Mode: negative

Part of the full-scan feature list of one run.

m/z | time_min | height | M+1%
114.938 | 17.11 | 2.0e1 | -
1340.992 | 17.11 | 1.8e1 | -
101.935 | 17.12 | 6.2e1 | -
134.894 | 17.12 | 4.8e1 | -
1167.830 | 17.12 | 2.8e1 | -
843.439 | 17.12 | 2.6e1 | -
910.743 | 17.12 | 3.9e1 | -
1269.952 | 17.12 | 2.7e1 | -
845.453 | 17.12 | 2.6e1 | -
761.637 | 17.12 | 1.7e1 | -
1195.891 | 17.13 | 6.5e1 | -
1211.904 | 17.13 | 6.3e1 | 67
874.676 | 17.13 | 4.8e1 | -
1253.913 | 17.13 | 4.3e1 | -
996.805 | 17.13 | 1.9e1 | -
713.177 | 17.13 | 1.8e1 | -
1162.881 | 17.14 | 6.1e1 | -
1047.794 | 17.14 | 5.4e1 | -
1021.791 | 17.14 | 3.4e1 | -
807.624 | 17.14 | 3.4e1 | -
803.402 | 17.14 | 3.1e1 | -
915.481 | 17.14 | 2.8e1 | -
900.699 | 17.14 | 2.7e1 | -
1125.859 | 17.14 | 2.6e1 | -
845.612 | 17.15 | 3.8e1 | -
641.422 | 17.15 | 3.3e1 | -
789.568 | 17.15 | 3.1e1 | -
201.858 | 17.15 | 2.4e1 | -
1093.817 | 17.16 | 5.1e1 | -
930.690 | 17.16 | 4.9e1 | -
815.589 | 17.16 | 4.7e1 | -
1109.879 | 17.16 | 4.4e1 | -
993.780 | 17.16 | 4.3e1 | -
1145.859 | 17.16 | 4.2e1 | -
1179.865 | 17.16 | 3.4e1 | -
986.788 | 17.16 | 3.3e1 | -
1014.799 | 17.16 | 2.8e1 | -
1078.801 | 17.16 | 2.7e1 | -
1063.811 | 17.16 | 2.6e1 | -
199.857 | 17.17 | 5.0e1 | -
